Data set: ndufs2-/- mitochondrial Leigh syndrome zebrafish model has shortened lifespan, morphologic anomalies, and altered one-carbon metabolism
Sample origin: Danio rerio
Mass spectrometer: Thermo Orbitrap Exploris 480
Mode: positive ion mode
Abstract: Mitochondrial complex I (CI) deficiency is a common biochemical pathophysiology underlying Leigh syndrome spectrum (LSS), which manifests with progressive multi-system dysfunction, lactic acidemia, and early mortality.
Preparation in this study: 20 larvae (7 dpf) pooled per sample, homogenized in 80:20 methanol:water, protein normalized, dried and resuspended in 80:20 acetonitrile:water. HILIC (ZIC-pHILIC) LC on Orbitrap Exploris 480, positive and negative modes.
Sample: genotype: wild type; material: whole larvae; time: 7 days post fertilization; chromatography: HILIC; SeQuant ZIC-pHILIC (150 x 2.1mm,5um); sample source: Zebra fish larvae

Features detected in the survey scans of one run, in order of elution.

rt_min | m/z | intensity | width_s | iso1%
8.46 | 268.133 | 5.2e5 | 46 | -
8.46 | 315.068 | 4.3e5 | 11 | -
8.46 | 367.095 | 4.2e5 | 18 | -
8.46 | 181.029 | 2.5e5 | 24 | -
8.46 | 249.109 | 1.6e5 | 7 | -
8.46 | 319.173 | 1.4e5 | 9 | -
8.46 | 522.204 | 1.4e5 | 16 | -
8.46 | 665.102 | 1.3e5 | 10 | -
8.46 | 375.200 | 1.2e5 | 10 | -
8.46 | 233.077 | 1.2e5 | 7 | -
8.49 | 218.150 | 1.5e6 | 11 | 10
8.49 | 262.152 | 1.4e6 | 10 | 10
8.49 | 250.052 | 2.5e5 | 17 | -
8.49 | 219.098 | 2.5e5 | 9 | -
8.49 | 234.078 | 2.1e5 | 20 | -
8.49 | 333.189 | 1.5e5 | 9 | -
8.49 | 244.166 | 1.2e5 | 7 | -
8.49 | 887.688 | 1.0e5 | 10 | -
8.51 | 260.054 | 5.9e5 | 9 | -
8.51 | 275.172 | 3.6e5 | 11 | -
8.51 | 1176.333 | 1.7e5 | 16 | -
8.51 | 527.159 | 1.5e5 | 9 | -
8.51 | 305.183 | 1.5e5 | 7 | -
8.53 | 261.156 | 4.1e5 | 9 | -
8.53 | 347.075 | 3.8e5 | 7 | -
8.53 | 265.057 | 3.0e5 | 9 | -
8.53 | 201.965 | 2.0e5 | 7 | -
8.53 | 403.231 | 1.8e5 | 11 | -
8.53 | 385.060 | 1.8e5 | 6 | -
8.53 | 425.046 | 1.8e5 | 13 | -
8.53 | 191.067 | 1.4e5 | 9 | -
8.53 | 204.045 | 1.3e5 | 23 | -
8.53 | 829.087 | 1.2e5 | 9 | -
8.53 | 360.200 | 1.2e5 | 9 | -
8.53 | 390.210 | 1.2e5 | 9 | -
8.53 | 281.031 | 1.0e5 | 6 | -
8.53 | 144.982 | 9.9e4 | 14 | -
8.53 | 628.886 | 9.3e4 | 16 | -
8.56 | 277.140 | 1.5e6 | 10 | 14
8.56 | 325.093 | 1.1e6 | 9 | -
8.56 | 234.145 | 5.8e5 | 9 | -
8.56 | 384.116 | 4.2e5 | 10 | -
8.56 | 888.536 | 3.9e5 | 9 | -
8.56 | 213.054 | 3.6e5 | 9 | -
8.56 | 119.090 | 2.4e5 | 21 | -
8.56 | 185.991 | 2.3e5 | 6 | -
8.56 | 472.065 | 2.2e5 | 7 | -
8.56 | 384.094 | 2.1e5 | 6 | -
8.56 | 346.010 | 1.6e5 | 10 | -
8.56 | 443.084 | 1.6e5 | 6 | -
8.56 | 113.071 | 1.0e5 | 11 | -
8.56 | 329.194 | 8.0e4 | 6 | -
8.58 | 424.066 | 1.4e6 | 7 | -
8.58 | 305.028 | 1.1e6 | 6 | -
8.58 | 768.124 | 7.1e5 | 10 | -
8.58 | 179.983 | 5.3e5 | 7 | -
8.58 | 565.085 | 4.4e5 | 6 | -
8.58 | 992.777 | 3.7e5 | 17 | -
8.58 | 250.094 | 3.7e5 | 9 | -
8.58 | 235.093 | 2.2e5 | 11 | -
8.58 | 120.966 | 1.5e5 | 6 | -
8.58 | 298.098 | 1.5e5 | 9 | -
8.58 | 190.108 | 1.2e5 | 20 | -
8.58 | 324.046 | 1.1e5 | 9 | -
8.58 | 249.064 | 9.7e4 | 7 | -
8.60 | 888.150 | 1.1e6 | 9 | -
8.60 | 887.109 | 7.0e5 | 19 | 149
8.60 | 220.004 | 4.9e5 | 10 | -
8.60 | 290.146 | 1.3e5 | 6 | -
8.63 | 962.413 | 1.5e6 | 24 | -
8.63 | 888.227 | 1.3e6 | 17 | -
8.63 | 888.073 | 1.2e6 | 10 | -
8.63 | 888.305 | 1.2e6 | 9 | -
8.63 | 1154.795 | 9.9e5 | 9 | -
8.63 | 887.919 | 9.8e5 | 26 | -
8.63 | 494.082 | 7.9e5 | 6 | -
8.63 | 375.045 | 7.4e5 | 7 | -
8.63 | 173.021 | 4.9e5 | 9 | -
8.63 | 252.073 | 4.3e5 | 9 | -
8.63 | 633.797 | 3.3e5 | 10 | -
8.63 | 284.054 | 2.8e5 | 11 | -
8.63 | 317.057 | 2.5e5 | 13 | -
8.63 | 338.145 | 2.4e5 | 36 | -
8.65 | 887.842 | 7.1e5 | 16 | -
8.65 | 705.118 | 6.7e5 | 7 | -
8.65 | 887.764 | 4.5e5 | 20 | -
8.65 | 960.742 | 3.7e5 | 7 | -
8.65 | 1068.361 | 3.7e5 | 11 | -
8.65 | 1045.449 | 2.6e5 | 11 | -
8.65 | 116.606 | 1.9e5 | 20 | -
8.68 | 1175.297 | 1.0e6 | 13 | -
8.68 | 176.056 | 1.0e6 | 9 | -
8.68 | 186.078 | 9.4e5 | 27 | -
8.68 | 1068.452 | 6.9e5 | 16 | -
8.68 | 231.989 | 6.3e5 | 13 | -
8.68 | 888.382 | 5.8e5 | 13 | -
8.68 | 413.084 | 4.5e5 | 9 | -
8.68 | 1127.197 | 4.4e5 | 6 | -
8.68 | 880.653 | 4.1e5 | 6 | -
8.68 | 1041.443 | 3.5e5 | 7 | -
8.68 | 1152.491 | 3.4e5 | 16 | -
8.68 | 1045.535 | 3.3e5 | 14 | -
8.70 | 986.172 | 1.5e6 | 9 | 18
8.70 | 1068.635 | 1.1e6 | 13 | -
8.70 | 888.459 | 1.0e6 | 13 | -
8.70 | 123.980 | 6.9e5 | 10 | -
8.70 | 1068.180 | 6.5e5 | 6 | -
8.70 | 1068.270 | 5.5e5 | 10 | -
8.70 | 1041.077 | 5.3e5 | 7 | -
8.70 | 1197.209 | 3.9e5 | 6 | -
8.70 | 1044.082 | 3.7e5 | 11 | -
8.70 | 856.643 | 3.3e5 | 7 | -
8.70 | 226.776 | 3.2e5 | 13 | -
8.70 | 1150.094 | 3.0e5 | 17 | -
8.70 | 960.661 | 2.7e5 | 10 | 119
8.70 | 904.230 | 2.6e5 | 9 | -
8.70 | 957.159 | 2.4e5 | 11 | -
8.70 | 354.060 | 1.9e5 | 7 | -
8.70 | 116.586 | 1.8e5 | 20 | -
8.70 | 760.586 | 1.8e5 | 21 | -
8.72 | 1154.695 | 1.5e6 | 14 | -
8.72 | 405.069 | 1.4e6 | 10 | -
8.72 | 979.498 | 1.2e6 | 10 | -
8.72 | 1153.792 | 9.6e5 | 13 | -
8.72 | 915.662 | 9.1e5 | 7 | -
8.72 | 1021.180 | 8.6e5 | 7 | 70
8.72 | 979.582 | 7.3e5 | 10 | -
8.72 | 1161.707 | 6.8e5 | 6 | -
8.72 | 810.144 | 6.7e5 | 7 | -
8.72 | 1087.911 | 6.7e5 | 6 | -
8.72 | 979.666 | 6.6e5 | 14 | -
8.72 | 1175.398 | 6.3e5 | 16 | -
8.72 | 1174.996 | 5.6e5 | 6 | 122
8.72 | 962.581 | 5.5e5 | 26 | -
8.72 | 951.170 | 5.2e5 | 9 | -
8.72 | 635.114 | 5.0e5 | 9 | -
8.72 | 483.047 | 5.0e5 | 11 | -
8.72 | 461.036 | 4.9e5 | 13 | -
8.72 | 1043.902 | 4.9e5 | 6 | -
8.72 | 606.146 | 4.0e5 | 10 | -
8.72 | 1045.356 | 3.7e5 | 14 | -
8.72 | 616.105 | 3.7e5 | 7 | -
8.72 | 1156.592 | 3.5e5 | 14 | -
8.72 | 672.071 | 3.3e5 | 10 | -
8.72 | 1150.195 | 3.2e5 | 11 | -
8.72 | 954.407 | 3.1e5 | 14 | -
8.72 | 845.651 | 3.0e5 | 6 | -
8.72 | 1045.631 | 1.9e5 | 21 | -
8.72 | 954.327 | 1.7e5 | 16 | -
8.75 | 290.021 | 1.5e6 | 11 | -
8.75 | 1048.993 | 1.4e6 | 14 | 63
8.75 | 950.671 | 1.3e6 | 7 | -
8.75 | 656.098 | 1.0e6 | 11 | -
8.75 | 343.113 | 1.0e6 | 9 | -
8.75 | 979.749 | 9.5e5 | 9 | -
8.75 | 325.103 | 9.4e5 | 11 | -
8.75 | 1068.817 | 9.3e5 | 14 | -
8.75 | 1175.097 | 8.5e5 | 9 | 103
8.75 | 184.077 | 7.8e5 | 14 | -
8.75 | 1087.545 | 7.5e5 | 7 | -
8.75 | 1068.908 | 7.1e5 | 16 | -
8.75 | 867.134 | 6.2e5 | 10 | -
8.75 | 1087.636 | 4.6e5 | 11 | -
8.75 | 1087.727 | 4.5e5 | 7 | -
8.75 | 1069.090 | 4.3e5 | 7 | -
8.75 | 122.996 | 4.1e5 | 6 | -
8.75 | 1148.693 | 3.8e5 | 10 | 87
8.75 | 185.080 | 3.2e5 | 21 | -
8.75 | 751.076 | 2.8e5 | 24 | -
8.75 | 136.048 | 2.7e5 | 11 | -
8.75 | 115.063 | 2.5e5 | 17 | -
8.75 | 958.411 | 2.5e5 | 20 | -
8.75 | 888.613 | 2.5e5 | 29 | -
8.75 | 958.327 | 2.2e5 | 19 | -
8.75 | 158.097 | 2.1e5 | 281 | -
8.75 | 1045.171 | 2.1e5 | 14 | -
8.75 | 1152.891 | 2.1e5 | 9 | -
8.77 | 961.661 | 1.2e6 | 19 | 36
8.77 | 1068.726 | 1.2e6 | 11 | -
8.77 | 423.132 | 1.1e6 | 11 | -
8.77 | 1068.543 | 1.1e6 | 11 | -
8.77 | 1175.197 | 7.3e5 | 11 | 132
8.77 | 826.192 | 7.2e5 | 11 | -
8.77 | 535.096 | 6.6e5 | 13 | -
8.77 | 625.116 | 6.4e5 | 13 | -
8.77 | 263.124 | 5.9e5 | 13 | -
8.77 | 423.071 | 5.8e5 | 10 | -
8.77 | 1087.818 | 5.2e5 | 14 | -
8.77 | 1047.901 | 5.1e5 | 16 | -
8.77 | 184.070 | 5.0e5 | 14 | -
8.77 | 1037.229 | 4.0e5 | 7 | -
8.77 | 333.118 | 3.9e5 | 13 | -
8.77 | 1068.999 | 3.9e5 | 14 | -
8.77 | 856.144 | 3.1e5 | 7 | -
8.77 | 184.078 | 3.0e5 | 16 | -
8.77 | 1041.530 | 2.0e5 | 6 | -
8.80 | 1135.187 | 1.3e6 | 33 | -
8.80 | 115.070 | 9.5e5 | 20 | -
8.80 | 1048.903 | 6.4e5 | 14 | -
8.80 | 658.104 | 5.4e5 | 9 | -
8.80 | 961.578 | 5.3e5 | 19 | -
8.80 | 224.059 | 4.1e5 | 13 | -
8.80 | 827.083 | 3.4e5 | 12 | -
8.80 | 1043.715 | 2.5e5 | 9 | -
8.80 | 1156.492 | 2.4e5 | 7 | -
8.80 | 585.786 | 1.6e5 | 6 | -
8.80 | 263.051 | 1.5e5 | 9 | -
8.82 | 144.066 | 5.4e5 | 14 | -
8.82 | 960.146 | 4.4e5 | 16 | -
8.82 | 422.037 | 3.1e5 | 9 | -
8.82 | 434.111 | 3.1e5 | 7 | -
8.82 | 1171.182 | 2.7e5 | 12 | -
8.82 | 357.009 | 2.3e5 | 9 | -
8.84 | 447.069 | 1.2e6 | 10 | -
8.84 | 405.010 | 1.0e6 | 11 | -
8.84 | 138.055 | 8.8e5 | 13 | -
8.84 | 1032.080 | 8.6e5 | 44 | -
8.84 | 749.109 | 6.9e5 | 11 | 25
8.84 | 841.108 | 4.3e5 | 11 | -
8.84 | 355.012 | 3.8e5 | 13 | -
8.84 | 1047.992 | 3.7e5 | 7 | -
8.84 | 112.051 | 3.7e5 | 13 | -
8.84 | 205.082 | 3.6e5 | 16 | -
8.84 | 276.156 | 3.4e5 | 7 | -
8.84 | 168.066 | 3.3e5 | 14 | -
8.84 | 1048.083 | 3.3e5 | 19 | -
8.84 | 270.149 | 3.2e5 | 11 | -
8.84 | 750.407 | 2.8e5 | 26 | 128
8.84 | 1052.145 | 2.2e5 | 13 | -
8.84 | 395.162 | 1.9e5 | 9 | -
8.84 | 126.055 | 1.7e5 | 16 | -
8.84 | 442.966 | 1.5e5 | 7 | -
8.87 | 344.086 | 1.4e6 | 10 | -
8.87 | 630.072 | 8.7e5 | 12 | 20
8.87 | 560.091 | 5.8e5 | 9 | -
8.87 | 945.990 | 5.6e5 | 6 | -
8.87 | 367.172 | 5.5e5 | 7 | -
8.87 | 945.739 | 4.7e5 | 34 | 112
8.87 | 546.030 | 4.1e5 | 11 | -
8.87 | 331.054 | 3.9e5 | 7 | -
8.87 | 210.080 | 3.9e5 | 22 | -
8.87 | 426.992 | 3.7e5 | 12 | -
8.87 | 346.042 | 3.5e5 | 9 | -
8.87 | 186.017 | 3.2e5 | 9 | -
8.87 | 646.046 | 3.1e5 | 7 | -
8.87 | 110.071 | 2.5e5 | 7 | -
8.87 | 175.083 | 2.3e5 | 7 | -
8.87 | 440.095 | 2.3e5 | 7 | -
8.87 | 237.091 | 2.3e5 | 9 | -
8.87 | 331.046 | 2.3e5 | 42 | -
8.87 | 1134.285 | 2.3e5 | 13 | -
8.87 | 403.133 | 2.2e5 | 6 | -
8.87 | 157.080 | 1.8e5 | 9 | -
8.87 | 124.086 | 1.5e5 | 7 | -
8.87 | 309.095 | 1.4e5 | 26 | -
8.89 | 1134.586 | 1.5e6 | 34 | 88
8.89 | 1031.533 | 1.2e6 | 32 | -
8.89 | 1135.287 | 5.1e5 | 40 | -
8.89 | 137.046 | 4.8e5 | 11 | -
8.89 | 1031.351 | 4.4e5 | 40 | -
8.89 | 1032.262 | 4.0e5 | 23 | -
8.89 | 247.141 | 3.2e5 | 6 | -
8.89 | 176.140 | 2.6e5 | 9 | -
8.89 | 206.056 | 2.3e5 | 32 | -
8.89 | 251.041 | 1.6e5 | 7 | -
8.89 | 148.080 | 1.2e5 | 9 | -
8.89 | 237.997 | 1.1e5 | 22 | -
8.89 | 451.168 | 9.6e4 | 10 | -
8.89 | 960.660 | 8.1e4 | 12 | -
8.91 | 1031.442 | 8.4e5 | 22 | -
8.91 | 929.807 | 4.0e5 | 17 | 146
8.91 | 945.572 | 3.0e5 | 11 | 175
8.91 | 195.123 | 2.9e5 | 49 | -
8.91 | 1133.084 | 2.4e5 | 7 | -
8.91 | 371.037 | 2.4e5 | 9 | -
8.91 | 1114.159 | 1.9e5 | 22 | -
8.91 | 945.488 | 1.8e5 | 7 | -
8.91 | 1176.331 | 1.4e5 | 9 | -
8.91 | 274.275 | 1.2e5 | 82 | -
8.91 | 387.011 | 9.7e4 | 7 | -
8.91 | 606.872 | 8.6e4 | 34 | -
8.94 | 401.062 | 1.1e6 | 9 | 7
8.94 | 1134.385 | 5.2e5 | 30 | -
8.94 | 639.074 | 1.9e5 | 9 | -
8.94 | 450.020 | 1.6e5 | 10 | -
8.94 | 888.613 | 1.0e5 | 10 | -
8.94 | 120.102 | 1.0e5 | 9 | -
8.94 | 289.140 | 7.3e4 | 33 | -
8.94 | 280.097 | 6.9e4 | 37 | -
8.96 | 1134.485 | 1.2e6 | 26 | 23
8.96 | 210.134 | 1.0e6 | 77 | -
8.96 | 208.047 | 2.6e5 | 10 | -
8.96 | 136.062 | 2.5e5 | 49 | -
8.96 | 179.983 | 1.7e5 | 17 | -
8.96 | 250.165 | 1.3e5 | 19 | -
8.96 | 293.093 | 1.1e5 | 17 | -
8.96 | 294.096 | 9.3e4 | 19 | -
8.96 | 569.057 | 8.2e4 | 7 | -
8.96 | 143.082 | 7.8e4 | 37 | -
8.99 | 184.028 | 4.1e5 | 9 | -
8.99 | 160.061 | 4.0e5 | 19 | -
8.99 | 191.067 | 3.8e5 | 10 | -
8.99 | 97.029 | 1.2e5 | 9 | -
8.99 | 449.954 | 1.2e5 | 11 | -
8.99 | 253.971 | 1.2e5 | 17 | -
8.99 | 1113.491 | 1.1e5 | 20 | 134
8.99 | 222.030 | 9.5e4 | 32 | -
8.99 | 465.993 | 9.3e4 | 7 | -
8.99 | 429.023 | 9.1e4 | 20 | -
8.99 | 293.104 | 8.1e4 | 14 | -
8.99 | 369.959 | 7.6e4 | 14 | -
9.01 | 144.982 | 2.1e5 | 23 | -
9.01 | 235.093 | 2.0e5 | 29 | -
9.01 | 551.903 | 1.6e5 | 9 | -
9.01 | 379.937 | 1.5e5 | 13 | -
9.01 | 1032.444 | 1.3e5 | 30 | -
9.01 | 351.042 | 1.1e5 | 13 | -
9.01 | 255.101 | 1.0e5 | 7 | -
9.01 | 481.886 | 1.0e5 | 11 | -
9.01 | 1027.895 | 9.5e4 | 14 | -
9.01 | 299.971 | 8.3e4 | 23 | -
9.01 | 184.077 | 7.7e4 | 11 | -
9.03 | 416.861 | 3.7e5 | 9 | -
9.03 | 441.112 | 2.4e5 | 11 | -
9.03 | 336.895 | 2.0e5 | 11 | -
9.03 | 246.030 | 1.9e5 | 11 | -
9.03 | 438.843 | 1.8e5 | 10 | -
9.03 | 459.904 | 1.7e5 | 10 | -
9.03 | 529.921 | 1.2e5 | 9 | -
9.03 | 147.113 | 1.1e5 | 6 | -
9.03 | 454.817 | 1.1e5 | 11 | -
9.03 | 146.981 | 1.0e5 | 31 | -
9.03 | 1130.383 | 9.4e4 | 14 | -
9.03 | 150.066 | 9.1e4 | 33 | -
9.03 | 414.885 | 6.7e4 | 9 | -
9.06 | 124.087 | 1.7e5 | 51 | -
9.06 | 353.985 | 9.5e4 | 20 | -
9.06 | 1144.784 | 8.9e4 | 7 | -
9.06 | 540.835 | 8.4e4 | 9 | -
9.06 | 344.229 | 7.9e4 | 36 | -
9.06 | 476.799 | 7.6e4 | 9 | -
9.06 | 114.055 | 7.3e4 | 24 | -
9.06 | 357.935 | 7.2e4 | 17 | -
9.06 | 358.877 | 7.2e4 | 13 | -
9.06 | 460.825 | 7.0e4 | 9 | -
9.08 | 291.131 | 2.8e5 | 10 | -
9.08 | 168.077 | 1.9e5 | 17 | -
9.08 | 232.141 | 1.5e5 | 13 | -
9.08 | 1048.902 | 1.5e5 | 20 | -
9.08 | 1114.493 | 1.0e5 | 19 | -
9.11 | 1031.898 | 1.3e6 | 40 | -
9.11 | 1031.989 | 1.2e6 | 27 | -
9.11 | 1032.353 | 1.8e5 | 19 | -
9.11 | 432.228 | 1.3e5 | 16 | -
9.11 | 401.919 | 9.3e4 | 21 | -
9.11 | 484.118 | 7.9e4 | 9 | -
9.13 | 109.029 | 2.0e5 | 13 | -
9.13 | 185.991 | 8.4e4 | 26 | -
9.13 | 1137.085 | 7.6e4 | 9 | -
9.13 | 250.988 | 7.3e4 | 26 | -
9.15 | 237.016 | 1.3e6 | 6 | 8
9.15 | 945.906 | 5.6e5 | 44 | -
9.15 | 631.151 | 2.9e5 | 11 | 23
9.15 | 1135.588 | 1.6e5 | 24 | -
9.15 | 402.057 | 1.3e5 | 11 | -
9.15 | 437.135 | 1.1e5 | 10 | -
9.15 | 211.137 | 1.1e5 | 33 | -
9.15 | 1136.884 | 9.0e4 | 24 | -
9.15 | 492.009 | 7.3e4 | 6 | -
9.15 | 130.087 | 7.1e4 | 27 | -
9.18 | 261.038 | 9.3e5 | 10 | 6
9.18 | 283.020 | 6.8e5 | 11 | -
9.18 | 945.823 | 4.5e5 | 44 | -
9.18 | 225.016 | 4.1e5 | 9 | -
9.18 | 98.984 | 1.8e5 | 20 | -
9.18 | 298.993 | 1.8e5 | 11 | -
9.18 | 380.859 | 1.2e5 | 20 | -
9.18 | 494.056 | 9.9e4 | 13 | -
9.18 | 207.006 | 8.8e4 | 7 | -
9.18 | 352.118 | 8.1e4 | 7 | -
9.18 | 205.119 | 7.9e4 | 7 | -
9.18 | 230.141 | 7.9e4 | 36 | -
9.18 | 170.097 | 6.5e4 | 21 | -
9.20 | 329.004 | 2.7e5 | 11 | -
9.20 | 255.027 | 1.3e5 | 10 | -
9.20 | 291.048 | 1.0e5 | 7 | -
9.20 | 1025.165 | 8.6e4 | 16 | -
9.20 | 140.986 | 7.9e4 | 29 | -
9.20 | 524.066 | 7.1e4 | 7 | -
9.22 | 313.030 | 8.2e5 | 10 | 10
9.22 | 273.038 | 7.3e5 | 10 | -
9.22 | 140.995 | 2.7e5 | 10 | -
9.22 | 191.011 | 1.2e5 | 9 | -
9.22 | 350.986 | 1.1e5 | 10 | -
9.22 | 432.068 | 9.4e4 | 7 | -
9.22 | 308.075 | 8.9e4 | 10 | -
9.22 | 290.064 | 8.0e4 | 9 | -
9.22 | 650.899 | 7.0e4 | 27 | -
9.25 | 303.048 | 6.0e5 | 11 | -
9.25 | 367.095 | 4.9e5 | 34 | -
